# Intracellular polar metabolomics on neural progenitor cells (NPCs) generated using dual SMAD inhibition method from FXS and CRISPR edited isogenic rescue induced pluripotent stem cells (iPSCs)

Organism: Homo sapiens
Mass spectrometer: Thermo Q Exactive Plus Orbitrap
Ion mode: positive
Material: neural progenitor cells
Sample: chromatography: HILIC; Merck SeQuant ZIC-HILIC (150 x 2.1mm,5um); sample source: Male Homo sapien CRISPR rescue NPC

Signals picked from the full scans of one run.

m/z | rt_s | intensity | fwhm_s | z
578.226 | 529 | 4.1e5 | 11 | -
182.865 | 529 | 2.4e5 | 16 | -
265.079 | 529 | 2.0e5 | 11 | -
185.293 | 529 | 2.0e5 | 13 | -
264.054 | 531 | 6.3e5 | 27 | -
592.161 | 531 | 5.8e5 | 11 | -
378.123 | 531 | 4.7e5 | 8 | -
116.034 | 531 | 4.5e5 | 14 | -
487.072 | 531 | 4.2e5 | 18 | -
162.076 | 531 | 4.0e5 | 14 | -
74.024 | 531 | 3.1e5 | 16 | -
184.108 | 532 | 5.2e5 | 17 | -
572.186 | 532 | 3.9e5 | 11 | -
91.784 | 532 | 1.9e5 | 13 | -
139.106 | 532 | 1.6e5 | 21 | -
227.223 | 534 | 3.7e5 | 30 | -
336.140 | 534 | 2.6e5 | 11 | -
449.087 | 535 | 2.8e5 | 17 | -
73.077 | 535 | 1.2e5 | 30 | -
316.190 | 537 | 2.5e5 | 10 | -
184.102 | 537 | 2.3e5 | 20 | -
271.103 | 537 | 1.9e5 | 7 | -
191.187 | 537 | 1.6e5 | 9 | -
120.102 | 538 | 2.4e5 | 48 | -
247.166 | 538 | 2.2e5 | 64 | -
158.129 | 538 | 1.3e5 | 11 | -
150.077 | 538 | 1.3e5 | 9 | -
151.061 | 538 | 9.9e4 | 17 | -
127.123 | 539 | 6.1e5 | 24 | -
194.084 | 539 | 3.1e5 | 16 | -
162.112 | 539 | 2.4e5 | 10 | -
235.092 | 539 | 2.2e5 | 11 | -
234.076 | 539 | 1.8e5 | 10 | -
178.134 | 539 | 1.5e5 | 7 | -
210.196 | 539 | 1.5e5 | 37 | -
173.092 | 539 | 1.3e5 | 17 | -
130.123 | 539 | 7.9e4 | 21 | -
71.073 | 541 | 1.8e5 | 14 | -
500.246 | 541 | 1.5e5 | 7 | -
912.163 | 541 | 1.3e5 | 10 | -
